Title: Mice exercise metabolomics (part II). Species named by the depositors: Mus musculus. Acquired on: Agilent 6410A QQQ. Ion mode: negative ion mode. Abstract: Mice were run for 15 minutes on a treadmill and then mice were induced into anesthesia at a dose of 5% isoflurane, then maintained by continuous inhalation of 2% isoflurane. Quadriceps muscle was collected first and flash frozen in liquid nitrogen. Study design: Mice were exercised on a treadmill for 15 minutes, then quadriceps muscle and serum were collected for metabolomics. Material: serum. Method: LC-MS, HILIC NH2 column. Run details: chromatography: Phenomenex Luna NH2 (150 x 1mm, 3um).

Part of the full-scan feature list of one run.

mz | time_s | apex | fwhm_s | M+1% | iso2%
287.920 | 1144 | 3.0e3 | 8 | - | -
207.073 | 1148 | 6.1e3 | 14 | - | -
312.915 | 1148 | 4.5e3 | 9 | - | -
233.927 | 1148 | 4.5e3 | 26 | - | -
330.920 | 1148 | 2.3e3 | 8 | - | -
258.925 | 1149 | 6.1e3 | 14 | - | -
234.927 | 1149 | 4.0e3 | 79 | - | -
191.023 | 1149 | 3.8e3 | 11 | - | -
209.939 | 1149 | 2.7e3 | 33 | - | -
175.047 | 1150 | 1.1e4 | 34 | - | -
330.924 | 1150 | 2.5e3 | 75 | - | -
255.239 | 1151 | 4.2e3 | 24 | - | -
197.811 | 1152 | 2.7e3 | 26 | - | -
78.964 | 1156 | 3.1e3 | 8 | - | -
245.962 | 1156 | 2.9e3 | 5 | - | -
167.981 | 1157 | 6.0e3 | 9 | - | -
156.945 | 1157 | 2.5e3 | 7 | - | -
487.287 | 1160 | 3.4e3 | 256 | - | -
255.825 | 1162 | 2.6e3 | 11 | - | -
288.914 | 1163 | 7.9e3 | 92 | - | -
207.072 | 1163 | 6.2e3 | 11 | - | -
232.928 | 1164 | 2.6e4 | 55 | - | -
154.951 | 1165 | 9.3e3 | 45 | - | -
191.023 | 1165 | 3.4e3 | 11 | - | -
257.824 | 1165 | 2.5e3 | 55 | - | -
172.961 | 1166 | 1.7e4 | 19 | - | -
426.027 | 1168 | 6.0e3 | 8 | 13 | -
191.025 | 1168 | 2.9e3 | 32 | - | -
426.025 | 1169 | 5.3e3 | 8 | 14 | -
255.829 | 1173 | 2.6e3 | 19 | - | -
310.906 | 1174 | 2.7e3 | 98 | - | -
210.938 | 1179 | 9.6e3 | 14 | - | -
232.931 | 1185 | 2.6e4 | 19 | - | -
209.940 | 1185 | 2.8e3 | 27 | - | -
207.074 | 1186 | 6.6e3 | 54 | - | -
297.827 | 1186 | 2.6e3 | 125 | - | -
173.963 | 1186 | 2.4e3 | 29 | - | -
232.928 | 1189 | 2.7e4 | 11 | - | -
175.047 | 1189 | 1.1e4 | 42 | - | -
233.928 | 1190 | 4.2e3 | 32 | - | -
